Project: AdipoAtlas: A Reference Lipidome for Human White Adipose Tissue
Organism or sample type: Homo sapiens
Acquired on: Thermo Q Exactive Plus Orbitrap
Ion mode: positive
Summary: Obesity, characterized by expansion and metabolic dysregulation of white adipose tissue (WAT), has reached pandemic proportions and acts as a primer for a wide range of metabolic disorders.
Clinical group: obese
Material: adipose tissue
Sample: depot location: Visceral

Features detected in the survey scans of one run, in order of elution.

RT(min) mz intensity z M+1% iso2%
0.77 520.509 1.9e6 - - -
0.77 310.311 1.7e6 - - -
0.77 273.167 1.6e6 - - -
0.77 171.149 1.6e6 - - -
0.77 646.613 1.5e6 - - -
0.77 155.107 1.5e6 - - -
0.77 295.101 1.4e6 - - -
0.77 244.227 1.4e6 - - -
0.77 429.319 1.4e6 - - -
0.77 195.088 1.4e6 - - -
0.77 432.383 1.4e6 - - -
0.77 445.636 1.3e6 3 70 -
0.77 536.504 1.3e6 - - -
0.77 215.126 1.2e6 - - -
0.77 441.788 1.2e6 2 62 -
0.77 244.191 1.1e6 - - -
0.77 370.188 1.1e6 - - -
0.77 358.295 1.1e6 - - -
0.77 326.305 1.0e6 - - -
0.77 509.468 9.8e5 - - -
0.77 272.258 9.5e5 - - -
0.77 583.377 9.5e5 - - -
0.77 523.473 8.9e5 - - -
0.77 473.345 8.8e5 - - -
0.77 488.358 8.8e5 - - -
0.77 328.321 8.7e5 - - -
0.77 279.093 8.6e5 - - -
0.77 582.458 8.6e5 - - -
0.77 170.118 8.3e5 - - -
0.77 290.150 8.2e5 - - -
0.77 184.170 8.2e5 - - -
0.77 194.154 7.2e5 - - -
0.77 386.326 7.1e5 - - -
0.77 230.175 6.6e5 - - -
0.78 346.223 3.2e6 - - -
0.78 582.510 3.2e6 - - -
0.78 496.421 2.8e6 1 34 -
0.78 554.427 2.7e6 1 35 -
0.78 575.504 2.6e6 1 43 -
0.78 550.520 2.4e6 1 34 -
0.78 549.488 2.2e6 - - -
0.78 502.374 2.0e6 - - -
0.78 903.821 1.9e6 - - -
0.78 648.629 1.9e6 1 49 -
0.78 603.535 1.6e6 - - -
0.78 847.758 1.6e6 - - -
0.78 634.541 1.5e6 1 54 -
0.78 309.227 1.4e6 - - -
0.78 526.362 1.4e6 2 76 -
0.78 267.144 1.4e6 - - -
0.78 821.742 1.4e6 - - -
0.78 246.207 1.3e6 - - -
0.78 344.316 1.1e6 - - -
0.78 251.164 1.1e6 - - -
0.78 385.274 1.1e6 - - -
0.78 547.472 9.8e5 - - -
0.78 726.497 9.1e5 - - -
0.78 510.437 8.3e5 - - -
0.78 273.254 6.7e5 - - -
0.78 179.107 6.6e5 - - -
0.78 674.463 6.6e5 - - -
0.78 554.478 6.5e5 - - -
0.78 322.274 6.4e5 - - -
0.78 161.133 6.4e5 - - -
0.79 193.144 3.3e6 - - -
0.79 437.374 2.9e6 - - -
0.79 546.400 2.6e6 - - -
0.79 485.359 2.5e6 - - -
0.79 641.581 1.9e6 - - -
0.79 556.494 1.7e6 - - -
0.79 250.178 1.7e6 - - -
0.79 226.165 1.6e6 - - -
0.79 396.149 1.4e6 - - -
0.79 532.385 1.3e6 - - -
0.79 401.342 1.3e6 - - -
0.79 351.243 1.2e6 - - -
0.79 372.311 1.1e6 - - -
0.79 487.361 1.0e6 - - -
0.79 254.160 1.0e6 - - -
0.79 223.154 9.9e5 - - -
0.79 418.213 9.8e5 - - -
0.79 423.358 9.4e5 - - -
0.79 615.497 9.2e5 - - -
0.79 328.285 9.1e5 - - -
0.79 289.126 8.9e5 - - -
0.79 224.121 8.9e5 - - -
0.79 184.133 8.5e5 - - -
0.79 558.510 8.5e5 - - -
0.79 197.154 8.3e5 - - -
0.79 242.175 8.2e5 - - -
0.79 792.708 8.0e5 - - -
0.79 700.572 8.0e5 - - -
0.79 196.170 7.0e5 - - -
0.79 188.067 7.0e5 - - -
0.79 586.541 6.6e5 - - -
0.79 186.113 6.5e5 - - -
0.80 159.124 2.6e6 - - -
0.80 191.023 2.1e6 - - -
0.80 342.300 1.6e6 - - -
0.80 654.442 1.6e6 - - -
0.80 310.235 1.4e6 - - -
0.80 226.180 1.3e6 - - -
0.80 210.087 1.2e6 - - -
0.80 355.213 1.2e6 - - -
0.80 231.120 1.2e6 - - -
0.80 617.512 1.1e6 - - -
0.80 554.463 1.1e6 - - -
0.80 296.207 1.0e6 - - -
0.80 450.392 1.0e6 - - -
0.80 205.039 7.7e5 - - -
0.80 308.126 6.7e5 - - -
0.80 232.191 6.3e5 - - -
0.81 419.315 6.2e5 - - -
0.82 249.065 1.1e6 - - -
0.82 182.118 6.6e5 - - -
0.82 181.072 3.5e6 - - -
0.82 212.165 3.0e6 - - -
0.82 356.228 2.7e6 - - -
0.82 598.453 2.6e6 1 28 -
0.82 384.772 2.5e6 - - -
0.82 518.457 2.4e6 1 30 -
0.82 540.447 2.2e6 - - -
0.82 211.012 2.1e6 - - -
0.82 504.441 1.5e6 - - -
0.82 342.212 1.4e6 - - -
0.82 404.350 1.3e6 - - -
0.82 316.239 1.3e6 - - -
0.82 256.851 1.0e6 - - -
0.82 255.207 1.0e6 - - -
0.82 169.122 9.9e5 - - -
0.82 198.149 9.0e5 - - -
0.82 285.254 8.1e5 - - -
0.82 231.170 7.3e5 - - -
0.82 286.238 6.9e5 - - -
0.82 235.118 6.8e5 - - -
0.82 193.986 6.7e5 - - -
0.82 626.484 6.5e5 - - -
0.82 212.128 6.0e5 - - -
0.82 284.237 5.7e5 - - -
0.83 380.210 3.4e6 1 21 39
0.83 542.427 3.3e6 1 30 -
0.83 626.499 3.0e6 1 37 -
0.83 270.191 2.5e6 - - -
0.83 556.304 2.3e6 - - -
0.83 590.427 2.2e6 1 29 -
0.83 698.469 2.0e6 - - -
0.83 666.492 1.8e6 1 48 -
0.83 642.479 1.8e6 1 40 -
0.83 584.474 1.5e6 1 36 -
0.83 615.451 1.5e6 - - -
0.83 340.285 1.5e6 - - -
0.83 337.167 1.3e6 - - -
0.83 576.411 1.3e6 - - -
0.83 296.259 1.2e6 - - -
0.83 268.227 1.1e6 - - -
0.83 824.580 1.1e6 - - -
0.83 574.314 1.0e6 - - -
0.83 301.216 9.4e5 - - -
0.83 221.092 9.1e5 - - -
0.83 598.489 9.0e5 - - -
0.83 190.108 9.0e5 - - -
0.83 361.274 8.8e5 - - -
0.83 822.564 8.6e5 - - -
0.83 466.387 8.5e5 - - -
0.83 412.218 8.3e5 - - -
0.83 196.154 8.1e5 - - -
0.83 589.481 7.7e5 - - -
0.83 604.538 7.2e5 - - -
0.83 340.233 6.5e5 - - -
0.83 670.510 6.4e5 - - -
0.83 339.163 5.5e5 - - -
0.83 362.237 5.3e5 - - -
0.85 158.027 3.1e6 - - -
0.85 155.118 2.9e6 - - -
0.85 161.082 1.3e6 - - -
0.85 283.263 7.1e5 - - -
0.86 236.072 6.5e5 - - -
0.87 217.121 3.4e6 - - -
0.87 243.183 3.0e6 2 26 -
0.87 532.304 1.3e6 - - -
0.87 337.274 1.2e6 - - -
0.87 263.237 6.2e5 - - -
0.87 207.149 6.2e5 - - -
0.87 319.225 4.6e5 - - -
0.88 796.548 1.8e6 1 40 -
0.88 253.165 1.4e6 - - -
0.88 800.580 1.1e6 1 48 -
0.88 534.320 9.9e5 - - -
0.88 774.565 8.4e5 - - -
0.88 773.552 8.4e5 - - -
0.88 642.515 7.0e5 - - -
0.88 217.155 5.4e5 - - -
0.88 714.536 5.4e5 - - -
0.89 240.181 3.5e6 - - -
0.89 528.411 2.6e6 1 33 -
0.89 634.453 1.6e6 1 29 -
0.89 279.144 1.4e6 - - -
0.89 386.238 1.0e6 - - -
0.89 270.218 9.7e5 - - -
0.89 620.437 8.3e5 - - -
0.89 299.258 2.8e6 1 22 -
0.89 344.078 2.4e6 1 24 -
0.89 233.079 1.6e6 - - -
0.89 271.227 1.3e6 - - -
0.89 628.500 1.1e6 1 38 -
0.89 772.549 9.6e5 - - -
0.89 395.220 8.6e5 - - -
0.89 314.269 8.5e5 - - -
0.89 329.080 7.6e5 - - -
0.89 195.118 7.5e5 - - -
0.89 770.526 6.1e5 - - -
0.89 219.126 6.0e5 - - -
0.89 330.228 5.8e5 - - -
0.89 296.170 5.7e5 - - -
0.89 388.242 4.9e5 - - -
0.89 285.221 4.8e5 - - -
0.89 316.155 4.8e5 - - -
0.89 153.127 4.6e5 - - -
0.90 586.453 2.6e6 1 35 -
0.90 742.495 2.0e6 1 39 -
0.90 343.084 1.7e6 - - -
0.90 177.112 1.7e6 - - -
0.90 277.216 1.5e6 - - -
0.90 281.248 1.4e6 - - -
0.90 280.235 1.1e6 - - -
0.90 295.191 8.4e5 - - -
0.90 814.552 8.2e5 - - -
0.90 352.178 7.9e5 - - -
0.90 195.127 7.4e5 - - -
0.90 311.222 7.3e5 - - -
0.90 233.150 6.8e5 - - -
0.90 269.211 5.1e5 - - -
0.91 389.276 9.8e5 - - -
0.91 154.098 6.6e5 - - -
0.92 327.083 2.0e6 - - -
0.92 420.287 1.9e6 - - -
0.92 686.505 1.7e6 1 42 -
0.92 331.259 1.1e6 - - -
0.92 422.303 8.6e5 - - -
0.92 200.128 7.6e5 - - -
0.92 377.178 7.2e5 - - -
0.92 230.212 6.2e5 - - -
0.92 345.152 5.9e5 - - -
0.93 740.290 6.2e5 - - -
0.94 151.098 2.7e6 - - -
0.94 165.114 2.3e6 - - -
0.94 167.129 1.8e6 - - -
0.94 192.124 1.7e6 - - -
0.94 178.109 1.6e6 - - -
0.94 152.118 9.3e5 - - -
0.94 180.124 8.9e5 - - -
0.94 204.125 8.7e5 - - -
0.94 194.140 8.5e5 - - -
0.94 169.145 8.4e5 - - -
0.94 231.135 4.8e5 - - -
0.95 189.073 2.4e6 - - -
0.95 394.272 9.6e5 - - -
0.95 239.142 5.7e5 - - -
0.95 328.072 5.0e5 - - -
0.95 443.253 4.7e5 - - -
0.95 295.227 3.2e6 1 20 -
0.95 572.437 2.1e6 1 32 -
0.95 323.170 1.6e6 - - -
0.95 678.479 1.4e6 1 44 -
0.95 153.066 1.3e6 - - -
0.95 293.091 9.6e5 - - -
0.95 500.270 7.5e5 - - -
0.95 327.232 7.3e5 - - -
0.95 225.133 6.6e5 - - -
0.95 175.148 5.9e5 - - -
0.95 474.335 5.4e5 - - -
0.95 155.010 4.9e5 - - -
0.96 436.282 3.1e6 1 23 -
0.96 786.521 2.5e6 1 42 -
0.96 630.479 2.3e6 1 31 -
0.96 730.531 1.6e6 1 46 -
0.96 424.290 1.6e6 2 48 -
0.96 193.159 1.4e6 - - -
0.96 672.526 1.2e6 1 35 -
0.96 433.302 9.3e5 - - -
0.96 858.578 8.8e5 - - -
0.96 253.180 8.8e5 - - -
0.96 337.117 8.5e5 - - -
0.96 664.463 7.6e5 - - -
0.96 293.211 7.3e5 - - -
0.96 419.256 5.9e5 - - -
0.96 213.185 5.1e5 - - -
0.96 686.541 5.0e5 - - -
0.96 201.997 4.5e5 - - -
0.97 284.207 3.6e6 1 17 -
0.97 644.494 3.3e6 1 46 -
0.97 658.510 2.8e6 1 39 -
0.97 972.735 2.5e6 - - -
0.97 277.105 1.8e6 - - -
0.97 268.175 1.6e6 - - -
0.97 616.463 1.6e6 1 32 -
0.97 314.217 1.6e6 - - -
0.97 195.138 1.2e6 - - -
0.97 367.196 1.2e6 - - -
0.97 462.343 1.2e6 - - -
0.97 421.271 1.0e6 - - -
0.97 393.240 9.4e5 - - -
0.97 265.060 7.8e5 - - -
0.97 430.265 7.4e5 - - -
0.97 544.297 7.0e5 - - -
0.97 245.150 6.7e5 - - -
0.97 159.008 6.3e5 - - -
0.97 235.169 5.9e5 - - -
0.97 444.280 5.3e5 - - -
0.97 758.562 5.3e5 1 65 -
0.97 506.457 5.3e5 - - -
0.97 176.982 4.6e5 - - -
0.98 200.034 5.2e5 - - -
0.98 218.007 5.0e5 - - -
1.00 184.118 1.6e6 - - -
1.00 260.139 9.0e5 - - -
1.00 239.143 6.8e5 - - -
1.00 460.821 6.1e5 - - -
1.00 239.155 5.0e5 - - -
1.01 161.968 6.2e5 - - -
1.01 177.102 7.7e5 - - -
1.02 460.319 1.1e6 - - -
1.03 192.160 2.8e6 1 11 -
1.03 192.125 1.8e6 - - -
1.03 340.197 1.6e6 1 15 -
1.03 344.172 9.4e5 - - -
1.03 358.243 9.0e5 - - -
1.03 219.135 5.9e5 - - -
1.04 235.169 5.9e5 - - -
1.04 197.056 5.1e5 - - -
1.05 688.521 3.4e6 1 34 -
1.05 830.547 3.0e6 1 41 12
1.05 702.536 2.5e6 1 36 -
1.05 774.557 2.3e6 1 30 -
1.05 874.573 2.2e6 1 47 -
1.05 674.505 1.8e6 1 26 -
1.05 742.561 1.5e6 1 43 -
1.05 764.543 1.3e6 1 32 58
1.05 660.489 1.2e6 1 28 -
1.05 722.505 1.0e6 - - -
1.05 716.552 9.4e5 - - -
1.05 902.605 7.9e5 1 42 -
1.05 802.589 7.5e5 - - -
1.05 708.489 6.4e5 - - -
1.05 421.204 5.7e5 - - -
1.05 730.567 5.5e5 - - -
1.05 766.560 5.1e5 - - -
1.05 569.542 5.0e5 - - -
1.05 947.722 4.9e5 - - -
1.05 859.582 4.7e5 - - -
1.05 477.328 4.6e5 - - -
1.08 369.352 2.7e6 1 28 -
1.08 161.082 1.8e6 - - -
1.08 165.077 1.5e6 - - -
1.08 150.103 5.4e5 - - -
1.08 200.093 4.9e5 - - -
1.09 460.275 3.7e6 1 20 -
1.09 321.131 2.9e6 - - -
1.09 217.105 2.9e6 - - -
1.09 328.233 2.1e6 1 17 -
1.09 277.105 2.0e6 - - -
1.09 184.108 1.9e6 - - -
1.09 732.547 1.5e6 1 47 -
1.09 288.253 8.1e5 - - -
1.09 402.233 6.6e5 - - -
1.09 302.206 5.9e5 - - -
1.10 538.351 1.2e6 1 27 -
1.10 818.583 1.0e6 - - -
1.10 572.554 6.4e5 - - -
1.12 446.304 3.1e6 2 54 -
1.12 536.335 1.3e6 1 28 -
1.13 510.319 1.9e6 1 25 -
1.13 973.738 1.8e6 1 43 -
1.13 411.222 6.9e5 - - -
1.13 496.348 6.6e5 - - -
1.13 450.342 6.6e5 - - -
1.13 156.077 5.3e5 - - -
1.13 269.159 4.7e5 - - -
1.13 552.330 4.6e5 - - -
1.14 790.552 2.9e6 1 45 11
1.14 247.127 1.1e6 - - -
1.14 404.293 8.3e5 2 44 -
1.14 718.531 7.3e5 1 51 -
1.14 321.131 3.3e6 - - -
1.14 217.105 2.1e6 - - -
1.14 229.142 1.2e6 - - -
1.14 746.562 1.1e6 - - -
1.14 918.599 1.0e6 1 39 -
1.14 465.231 8.4e5 - - -
1.14 389.178 8.4e5 - - -
1.14 819.587 5.1e5 - - -
1.14 777.576 4.7e5 - - -
1.15 153.114 3.6e6 - - -
1.15 167.129 1.5e6 - - -
1.15 180.124 8.6e5 - - -
1.15 155.129 8.5e5 - - -
1.15 181.145 6.2e5 - - -
1.16 828.544 5.3e5 - - -
1.17 384.223 2.8e6 1 19 -
1.17 246.206 2.4e6 1 19 -
